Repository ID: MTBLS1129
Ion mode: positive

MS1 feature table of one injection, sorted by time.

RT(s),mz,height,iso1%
248,883.781,2.5e4,-
248,592.695,2.5e4,-
248,596.347,2.3e4,99
248,711.621,2.3e4,-
248,589.342,2.2e4,-
248,599.349,2.1e4,-
248,711.817,2.1e4,-
248,884.031,2.1e4,-
248,702.613,2.0e4,-
248,697.412,1.7e4,-
248,591.361,3.9e4,134
248,593.881,3.7e4,-
248,708.446,3.6e4,-
248,710.435,3.5e4,-
248,717.252,3.4e4,-
248,591.191,3.3e4,159
248,892.056,2.9e4,166
248,599.200,2.8e4,-
248,722.615,2.8e4,-
248,722.823,2.5e4,-
248,894.789,2.4e4,-
248,711.417,2.2e4,-
248,612.209,1.9e4,-
248,897.271,1.8e4,-
249,727.650,3.9e4,71
249,605.712,3.8e4,76
249,599.699,3.5e4,-
249,726.055,3.1e4,-
249,903.062,2.9e4,167
249,593.376,2.7e4,-
249,731.430,2.6e4,-
249,731.220,2.2e4,-
249,906.047,2.1e4,-
249,895.035,2.0e4,-
249,604.349,2.0e4,86
249,720.623,1.9e4,-
249,606.852,1.8e4,-
249,720.223,1.8e4,-
249,723.445,1.7e4,-
249,619.863,1.7e4,-
249,727.855,1.6e4,-
249,177.111,1.3e4,-
249,915.561,3.9e4,76
249,735.466,3.1e4,-
249,612.878,2.9e4,-
249,620.364,2.6e4,-
249,610.536,2.5e4,-
249,613.062,2.4e4,-
249,731.625,2.3e4,-
249,729.229,2.1e4,-
249,729.429,2.1e4,75
249,614.203,2.1e4,-
249,908.269,1.7e4,-
249,618.361,1.5e4,-
249,735.855,3.8e4,61
249,622.729,3.8e4,-
249,925.325,3.7e4,72
249,615.390,3.5e4,-
249,926.565,3.5e4,63
249,745.263,3.4e4,-
249,744.662,3.3e4,-
249,617.711,3.3e4,95
249,620.884,3.1e4,87
249,746.053,3.0e4,-
249,744.271,2.9e4,-
249,531.613,2.5e4,-
249,625.542,2.5e4,-
249,627.868,2.4e4,-
249,740.024,2.3e4,-
249,734.861,2.3e4,-
249,745.459,2.2e4,-
249,745.654,2.1e4,-
249,534.765,2.1e4,-
249,925.074,1.9e4,-
249,928.055,1.8e4,-
249,537.338,1.7e4,-
250,634.728,3.9e4,-
250,936.333,3.6e4,-
250,937.571,3.6e4,-
250,627.724,3.4e4,-
250,621.047,3.2e4,-
250,754.069,2.8e4,-
250,538.048,2.4e4,-
250,749.038,2.3e4,-
250,746.257,2.3e4,-
250,757.844,2.1e4,-
250,626.217,2.1e4,123
250,927.805,2.0e4,-
250,544.619,2.0e4,-
250,757.636,1.9e4,-
250,628.867,1.8e4,-
250,758.047,1.7e4,-
250,767.470,1.4e4,-
250,630.075,3.8e4,178
250,637.907,3.7e4,134
250,936.585,3.5e4,-
250,550.480,3.4e4,-
250,947.338,3.4e4,68
250,550.624,3.4e4,-
250,947.588,3.4e4,-
250,937.826,3.3e4,-
250,549.922,3.3e4,-
250,948.582,3.3e4,-
250,753.470,3.0e4,-
250,753.076,2.9e4,-
250,754.662,2.8e4,-
250,762.270,2.7e4,-
250,762.877,2.7e4,-
250,763.665,2.6e4,-
250,549.635,2.6e4,-
250,544.762,2.4e4,-
250,632.868,2.4e4,-
250,637.400,2.4e4,-
250,766.645,2.2e4,-
250,635.077,2.2e4,-
250,635.217,2.1e4,128
250,636.372,2.0e4,-
250,551.333,1.9e4,-
250,948.329,1.9e4,144
250,543.341,1.6e4,-
250,938.811,1.5e4,-
250,538.331,1.5e4,-
250,243.152,1.1e4,-
250,761.476,3.7e4,-
250,556.063,3.7e4,-
250,770.288,3.6e4,-
250,556.207,3.5e4,-
250,556.630,3.1e4,-
250,958.595,3.1e4,92
250,639.561,3.1e4,-
250,772.471,3.0e4,-
250,644.737,3.0e4,-
250,959.840,2.8e4,-
250,771.676,2.8e4,-
250,958.346,2.7e4,89
250,553.626,2.7e4,-
250,635.387,2.7e4,135
250,642.078,2.5e4,-
250,639.724,2.5e4,119
250,557.628,2.4e4,-
250,772.266,2.4e4,-
250,643.230,2.4e4,92
250,656.903,2.1e4,-
250,649.231,2.0e4,-
250,556.349,2.0e4,-
250,650.380,1.9e4,-
250,960.822,1.6e4,-
251,556.777,3.9e4,-
251,780.282,3.8e4,51
251,652.906,3.8e4,176
251,556.921,3.6e4,-
251,562.354,3.6e4,-
251,569.349,3.4e4,-
251,780.078,3.3e4,61
251,563.062,3.3e4,-
251,563.205,3.1e4,-
251,652.740,2.8e4,-
251,646.899,2.8e4,89
251,969.353,2.8e4,67
251,770.686,2.7e4,-
251,780.481,2.6e4,-
251,650.235,2.6e4,-
251,969.600,2.6e4,90
251,652.087,2.6e4,167
251,561.789,2.5e4,-
251,562.784,2.3e4,-
251,647.378,2.2e4,-
251,563.630,2.0e4,-
251,779.491,2.0e4,-
251,560.628,2.0e4,-
251,560.061,1.9e4,-
251,775.453,1.9e4,-
251,657.381,1.9e4,-
251,649.587,1.9e4,-
251,564.476,1.6e4,-
251,772.070,1.6e4,-
251,560.775,1.6e4,-
251,564.629,1.4e4,-
251,648.878,1.2e4,-
251,659.592,3.9e4,59
251,569.357,3.8e4,-
251,653.901,3.6e4,86
251,788.887,3.1e4,-
251,569.638,3.0e4,-
251,789.085,2.9e4,-
251,562.642,2.9e4,-
251,568.499,2.9e4,-
251,568.936,2.8e4,-
251,779.289,2.8e4,-
251,980.609,2.7e4,-
251,788.098,2.6e4,-
251,562.922,2.6e4,-
251,569.210,2.5e4,-
251,779.882,2.5e4,-
251,567.938,2.4e4,-
251,980.357,2.4e4,-
251,657.735,2.3e4,-
251,787.891,2.2e4,-
251,570.060,2.1e4,-
251,981.598,2.1e4,70
